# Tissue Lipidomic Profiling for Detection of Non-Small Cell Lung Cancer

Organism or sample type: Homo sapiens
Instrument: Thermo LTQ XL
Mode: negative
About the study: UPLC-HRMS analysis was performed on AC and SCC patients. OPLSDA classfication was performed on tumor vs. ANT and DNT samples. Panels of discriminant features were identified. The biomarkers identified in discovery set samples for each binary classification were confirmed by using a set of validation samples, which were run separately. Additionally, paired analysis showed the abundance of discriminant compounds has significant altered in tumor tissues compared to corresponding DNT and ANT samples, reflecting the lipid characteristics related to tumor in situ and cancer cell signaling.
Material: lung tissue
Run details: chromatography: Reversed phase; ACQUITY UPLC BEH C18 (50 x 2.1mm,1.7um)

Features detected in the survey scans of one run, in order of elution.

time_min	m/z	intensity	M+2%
1.81	594.272	1.0e5	-
1.81	103.038	8.9e4	-
1.81	756.481	8.8e4	-
1.81	121.039	6.5e4	-
1.81	987.678	5.4e4	-
1.81	122.031	4.6e4	-
1.81	125.023	3.9e4	-
1.81	182.018	3.6e4	-
1.81	600.287	3.4e4	-
1.84	490.329	3.6e5	-
1.84	912.921	1.3e5	-
1.84	629.344	9.1e4	-
1.84	551.329	7.5e4	-
1.84	722.461	7.1e4	-
1.84	239.027	5.1e4	-
1.84	149.023	4.5e4	-
1.84	152.034	3.9e4	-
1.84	140.034	3.8e4	-
1.84	231.999	3.8e4	-
1.87	655.360	1.6e5	-
1.87	577.344	1.0e5	-
1.87	149.045	4.4e4	-
1.87	166.024	4.3e4	-
1.87	144.055	4.0e4	-
1.87	878.501	3.3e4	-
1.87	248.972	3.1e4	-
1.87	534.318	2.9e4	-
1.91	500.395	8.9e4	-
1.91	311.295	7.2e4	-
1.91	337.311	4.8e4	-
1.91	218.010	4.0e4	-
1.91	127.039	3.5e4	-
1.94	609.361	2.3e5	-
1.94	225.012	1.4e5	-
1.94	558.364	1.2e5	-
1.94	1110.911	7.4e4	-
1.94	526.410	6.2e4	-
1.94	123.018	3.7e4	-
1.94	209.009	3.5e4	-
1.98	224.802	4.5e4	-
2.01	313.078	5.1e5	12
2.01	165.039	3.6e5	-
2.01	655.158	3.2e5	36
2.01	239.059	1.4e5	-
2.01	160.841	1.0e5	-
2.01	162.838	9.1e4	-
2.01	297.046	8.3e4	-
2.01	163.014	3.9e4	-
2.01	162.030	3.1e4	-
2.03	248.960	2.4e5	-
2.03	449.294	7.3e4	-
2.03	323.259	6.9e4	-
2.03	534.344	5.3e4	-
2.05	541.373	2.7e5	-
2.05	509.288	2.4e5	-
2.05	451.342	2.3e5	-
2.05	532.348	2.1e5	-
2.05	470.330	1.8e5	-
2.05	354.301	7.8e4	-
2.05	698.910	7.2e4	-
2.05	134.046	6.2e4	-
2.05	535.345	6.2e4	-
2.05	565.345	5.3e4	-
2.05	933.532	5.2e4	-
2.05	423.326	4.6e4	-
2.07	507.314	5.5e5	-
2.07	495.368	3.0e5	-
2.07	539.431	2.6e5	-
2.07	339.199	2.5e5	-
2.07	236.105	2.4e5	-
2.07	394.332	2.2e5	-
2.07	516.345	2.1e5	-
2.07	437.303	2.1e5	-
2.07	327.254	1.9e5	-
2.07	369.300	1.8e5	-
2.07	468.336	1.5e5	-
2.07	249.977	1.4e5	-
2.07	189.007	1.3e5	-
2.07	432.314	1.3e5	-
2.07	439.342	1.2e5	-
2.07	180.972	1.2e5	-
2.07	235.925	1.2e5	-
2.07	592.399	1.2e5	-
2.07	386.273	1.1e5	-
2.07	565.376	1.1e5	-
2.07	826.488	9.7e4	-
2.07	321.210	8.4e4	-
2.07	353.200	8.3e4	-
2.07	380.226	8.0e4	-
2.07	435.288	7.9e4	-
2.07	463.288	7.8e4	-
2.07	483.272	7.8e4	-
2.07	451.283	7.7e4	-
2.07	475.326	7.6e4	-
2.07	220.146	6.7e4	-
2.07	325.217	6.5e4	-
2.07	413.307	6.5e4	-
2.07	511.399	6.4e4	-
2.07	931.518	6.2e4	-
2.07	756.481	6.1e4	-
